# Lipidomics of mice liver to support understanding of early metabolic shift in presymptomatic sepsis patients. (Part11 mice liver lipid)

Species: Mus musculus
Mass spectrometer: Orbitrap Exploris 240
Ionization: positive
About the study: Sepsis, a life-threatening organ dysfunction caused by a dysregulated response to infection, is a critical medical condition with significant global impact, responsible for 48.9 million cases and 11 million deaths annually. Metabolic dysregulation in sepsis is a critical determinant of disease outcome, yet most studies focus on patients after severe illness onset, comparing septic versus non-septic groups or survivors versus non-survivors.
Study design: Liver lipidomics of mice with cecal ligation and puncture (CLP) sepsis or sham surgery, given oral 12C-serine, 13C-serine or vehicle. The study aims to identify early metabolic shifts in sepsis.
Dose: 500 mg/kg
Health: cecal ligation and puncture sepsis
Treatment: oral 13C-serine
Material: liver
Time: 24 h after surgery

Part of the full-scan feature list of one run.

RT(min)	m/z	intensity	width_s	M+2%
14.47	526.432	4.9e5	15	-
14.48	288.922	1.0e6	114	-
14.48	569.434	4.7e5	10	-
14.51	1300.364	3.3e5	4	-
14.52	592.676	9.2e5	5	-
14.52	1234.361	7.3e5	3	-
14.52	1295.286	4.1e5	18	-
14.52	1040.245	3.2e5	3	101
14.52	1297.283	3.0e5	19	-
14.56	524.459	1.5e6	6	13
14.56	1358.313	1.4e6	20	65
14.56	962.322	9.8e5	3	66
14.56	650.645	7.2e5	4	-
14.56	1370.279	3.7e5	5	-
14.57	1322.323	3.1e6	12	-
14.57	213.164	7.7e5	5	-
14.57	651.648	5.1e5	4	-
14.57	672.626	4.8e5	5	-
14.57	844.278	4.7e5	3	-
14.57	201.164	4.5e5	4	-
14.58	202.078	4.1e6	5	-
14.58	891.320	2.6e6	3	-
14.58	892.318	2.4e6	3	28
14.58	203.086	8.7e5	4	-
14.58	1414.373	6.2e5	16	66
14.58	845.279	4.5e5	3	-
14.58	268.978	4.2e5	3	-
14.58	782.575	3.3e5	5	-
14.59	890.319	2.9e6	4	-
14.59	1216.402	2.5e6	4	-
14.59	1230.410	1.5e6	4	110
14.59	548.504	1.0e6	54	-
14.59	1190.194	7.9e5	3	-
14.59	359.029	6.5e5	4	-
14.59	1113.286	6.0e5	3	-
14.59	299.062	5.0e5	4	-
14.59	1111.288	4.5e5	3	-
14.59	740.219	2.9e5	6	-
14.60	1356.324	1.8e6	7	-
14.60	1355.334	1.1e6	5	-
14.60	1229.400	7.6e5	5	-
14.60	833.280	5.7e5	4	-
14.60	1215.385	4.8e5	5	-
14.60	1411.401	2.9e5	3	-
14.61	1260.376	1.0e6	4	-
14.61	1354.334	7.4e5	4	-
14.61	1131.333	6.8e5	3	45
14.61	832.278	5.6e5	4	-
14.61	1130.333	5.1e5	3	-
14.61	1250.342	3.6e5	5	-
14.62	1204.314	3.4e6	4	-
14.62	1262.368	2.2e6	5	97
14.62	684.627	4.7e5	3	-
14.62	662.646	4.6e5	3	-
14.62	1267.359	4.5e5	8	-
14.62	224.128	4.1e5	37	-
14.62	1234.325	3.1e5	5	92
14.62	1248.343	3.0e5	5	-
14.64	1085.346	4.9e5	3	52
14.66	658.611	3.6e6	4	21
14.66	636.629	3.6e6	4	19
14.66	1056.276	1.7e6	4	96
14.66	618.618	1.0e6	4	-
14.66	709.718	9.7e5	4	20
14.66	1221.348	4.8e5	6	-
14.66	674.585	4.5e5	4	-
14.66	1250.242	2.9e5	3	63
14.67	1484.440	2.7e6	4	-
14.67	1463.327	1.3e6	4	-
14.67	1442.167	1.3e6	3	-
14.67	1483.425	8.1e5	5	-
14.67	1429.370	7.2e5	4	51
14.67	1444.095	6.5e5	4	-
14.67	1407.363	6.0e5	3	-
14.67	1444.706	5.3e5	4	-
14.67	359.028	4.8e5	4	-
14.67	1427.378	3.9e5	3	-
14.67	355.070	3.3e5	5	-
14.67	1381.419	3.2e5	6	82
14.67	767.562	2.8e5	5	-
14.68	1442.641	1.1e6	3	-
14.68	1446.636	9.7e5	4	-
14.68	1446.208	9.6e5	4	-
14.68	1469.424	9.6e5	4	-
14.68	299.062	5.4e5	4	-
14.68	285.010	3.6e5	3	-
14.68	1332.453	3.3e5	3	-
14.68	1468.426	3.3e5	3	-
14.68	1444.030	3.2e5	3	-
14.68	810.601	3.1e5	10	-
14.69	1416.278	1.4e6	30	-
14.69	1386.290	5.8e5	5	-
14.70	880.745	3.5e5	3	-
14.70	879.745	3.4e5	5	-
14.72	1361.308	4.9e5	29	23
14.73	996.309	5.9e5	4	86
14.73	1201.410	5.5e5	3	74
14.73	1200.410	4.4e5	3	-
14.74	967.263	9.5e5	4	52
14.74	966.263	9.4e5	4	-
14.74	1064.425	3.1e5	3	91
14.75	846.293	5.0e5	4	-
14.75	904.760	3.4e5	8	42
14.76	663.533	3.4e6	4	14
14.76	1272.129	1.4e6	3	31
14.76	607.566	1.2e6	4	-
14.76	684.650	7.9e5	3	-
14.76	670.635	7.2e5	4	-
14.76	930.775	6.2e5	9	34
14.76	935.731	5.0e5	7	38
14.76	847.293	4.6e5	4	-
14.76	1472.336	4.5e5	13	-
14.76	341.305	4.3e5	4	-
14.76	848.291	4.0e5	4	-
14.76	715.545	4.0e5	4	-
14.78	1473.337	6.7e5	12	-
14.78	1308.383	4.4e5	4	-
14.78	951.703	3.1e5	9	-
14.78	1487.262	2.8e5	11	-
14.82	1209.292	3.1e6	5	-
14.83	1368.183	1.4e6	3	-
14.83	1304.428	1.2e6	3	84
14.83	1211.293	8.8e5	6	28
14.83	1424.246	7.8e5	5	-
14.83	1465.229	3.9e5	12	-
14.83	908.790	3.0e5	5	-
14.83	1297.285	2.9e5	7	-
14.83	1185.305	2.9e5	3	-
14.84	1290.419	1.8e6	4	-
14.84	1327.320	8.5e5	6	25
14.84	1250.236	8.1e5	3	54
14.84	1303.421	7.7e5	3	-
14.84	1160.185	7.2e5	4	79
14.84	1264.197	6.4e5	3	-
14.84	1284.325	6.2e5	7	92
14.84	1429.352	6.0e5	3	83
14.84	1159.183	5.8e5	4	-
14.84	1249.235	5.7e5	4	-
14.84	1289.405	3.8e5	4	-
14.84	1428.350	3.3e5	4	-
14.84	299.062	3.3e5	7	-
14.84	355.070	2.9e5	5	-
14.84	802.388	2.8e5	3	-
14.85	1458.232	2.8e6	11	-
14.85	1309.304	3.5e5	7	-
14.85	997.311	3.1e5	3	-
14.85	996.309	3.0e5	3	-
14.86	916.253	4.0e5	3	-
14.86	1205.351	3.9e5	3	-
14.86	359.029	3.8e5	5	-
14.86	1486.259	3.0e5	8	-
14.87	980.278	4.0e6	4	90
14.87	1278.332	1.7e6	3	-
14.87	1334.394	4.9e5	4	-
14.87	1483.382	3.4e5	3	75
14.87	684.614	3.3e5	14	-
14.87	1204.347	2.9e5	3	-
14.89	1036.341	4.8e5	4	99
14.90	632.634	1.3e6	4	24
14.90	723.734	1.1e6	4	28
14.90	688.600	5.4e5	4	29
14.92	964.338	1.9e6	4	81
14.93	732.617	1.1e6	6	13
14.93	753.546	3.9e5	7	35
14.94	737.546	2.9e6	25	17
14.94	758.670	2.5e6	6	12
14.94	744.654	2.2e6	7	14
14.94	1364.279	1.5e6	5	-
14.94	800.716	4.5e5	7	16
14.94	786.700	4.2e5	7	-
14.96	1146.327	1.1e6	5	100
14.96	812.653	4.4e5	4	-
14.96	1339.301	3.9e5	6	-
14.96	1341.297	3.1e5	7	-
14.97	1398.266	1.5e6	16	-
14.98	1274.430	3.7e5	4	106
15.00	1383.401	3.7e5	3	77
15.02	1456.328	6.8e5	17	-
15.04	953.766	9.2e5	4	-
15.04	1040.283	5.4e5	4	101
15.04	953.263	4.9e5	4	-
15.04	1138.444	3.6e5	3	98
15.05	1457.328	6.0e5	16	41
15.05	1296.350	4.6e5	12	102
15.06	1455.330	6.2e5	17	-
15.06	1336.201	3.1e5	3	-
15.06	1337.581	3.0e5	3	-
15.07	817.610	3.9e6	4	18
15.07	1364.436	1.1e6	4	-
15.07	1378.445	8.0e5	4	105
15.07	795.629	7.8e5	4	-
15.07	804.235	7.0e5	3	-
15.07	796.632	6.4e5	4	-
15.07	1337.201	4.2e5	3	77
15.07	1337.624	4.0e5	4	-
15.07	1337.243	3.5e5	3	51
15.07	1377.442	3.3e5	4	-
15.07	1363.426	2.9e5	4	-
15.08	833.584	1.6e6	5	22
15.08	840.686	1.5e6	5	18
